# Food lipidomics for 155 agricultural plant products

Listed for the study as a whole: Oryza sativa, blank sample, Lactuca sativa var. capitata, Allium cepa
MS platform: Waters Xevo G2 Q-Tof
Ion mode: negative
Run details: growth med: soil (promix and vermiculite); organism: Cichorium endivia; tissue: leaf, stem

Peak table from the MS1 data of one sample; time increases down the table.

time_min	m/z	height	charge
4.23	1498.101	7.2e2	-
4.23	1466.057	6.5e2	-
4.26	1588.137	4.4e2	-
4.26	1403.005	4.1e2	-
4.26	863.562	3.7e2	-
4.30	1586.137	4.2e2	-
4.30	1524.102	2.8e2	-
4.30	144.882	2.7e2	-
4.33	839.552	6.6e2	-
4.33	866.567	6.4e2	-
4.33	632.507	5.7e2	-
4.33	820.550	4.4e2	-
4.33	1471.072	3.4e2	-
4.33	756.503	2.9e2	-
4.33	821.533	2.1e2	-
4.33	106.044	2.0e2	-
4.33	142.879	1.7e2	-
4.34	818.558	7.1e2	-
4.34	686.493	5.3e2	-
4.34	100.934	5.2e2	-
4.34	743.500	5.0e2	-
4.34	673.526	1.6e2	-
4.35	768.558	7.3e2	-
4.35	834.523	1.9e2	-
4.35	776.518	1.7e2	-
4.36	778.552	3.6e2	-
4.36	671.462	3.4e2	-
4.36	783.548	2.9e2	-
4.36	814.584	2.1e2	-
4.37	786.615	6.1e2	1
4.37	842.587	4.6e2	-
4.37	845.571	4.2e2	-
4.37	1469.073	3.9e2	-
4.37	992.657	2.2e2	-
4.37	793.526	1.8e2	-
4.37	856.614	1.6e2	-
4.38	109.041	4.8e2	-
4.38	753.559	3.5e2	-
4.38	100.938	2.0e2	-
4.39	822.593	6.0e2	-
4.39	600.522	3.5e2	-
4.39	943.633	3.2e2	-
4.39	979.623	2.9e2	-
4.39	795.552	2.7e2	-
4.39	841.584	1.9e2	-
4.39	137.010	1.5e2	-
4.40	158.974	7.1e2	-
4.40	739.528	5.3e2	-
4.40	913.532	4.7e2	-
4.40	834.624	1.9e2	-
4.41	100.933	3.3e2	-
4.41	320.719	2.0e2	-
4.41	124.054	1.6e2	-
4.44	972.536	2.9e2	-
4.44	1046.527	2.5e2	-
4.45	949.515	4.9e2	-
4.45	807.592	2.6e2	-
4.45	1594.025	2.3e2	-
4.47	1097.381	2.7e2	-
4.49	1001.537	7.1e2	-
4.49	1337.903	7.1e2	-
4.49	993.545	3.8e2	-
4.49	1009.518	3.6e2	1
4.49	1047.546	1.9e2	-
4.51	1020.530	7.2e2	-
4.51	975.512	4.9e2	-
4.51	477.393	4.5e2	-
4.51	197.807	4.1e2	-
4.51	976.537	3.2e2	-
4.51	685.464	2.3e2	-
4.51	1022.526	2.2e2	-
4.51	1051.563	2.0e2	-
4.53	696.470	3.2e2	-
4.53	843.580	2.6e2	-
4.53	979.510	2.2e2	-
4.53	1019.558	1.9e2	-
4.55	946.675	3.8e2	-
4.55	854.612	1.7e2	-
4.55	857.532	1.7e2	-
4.55	1028.555	1.5e2	-
4.56	739.527	5.6e2	-
4.56	794.538	5.5e2	-
4.56	821.563	5.2e2	-
4.56	795.552	3.0e2	-
4.56	816.570	2.3e2	-
4.58	695.477	3.2e2	-
4.58	697.478	2.6e2	-
4.60	669.443	2.2e2	-
4.60	961.581	1.6e2	1
4.60	150.070	1.6e2	-
4.60	969.534	1.6e2	-
4.60	851.599	6.9e2	1
4.60	671.461	6.4e2	-
4.60	868.613	2.9e2	-
4.60	1591.159	2.1e2	-
4.61	851.586	5.8e2	1
4.61	1015.649	3.6e2	-
4.61	869.582	2.8e2	-
4.61	833.546	1.5e2	-
4.62	854.531	1.7e2	-
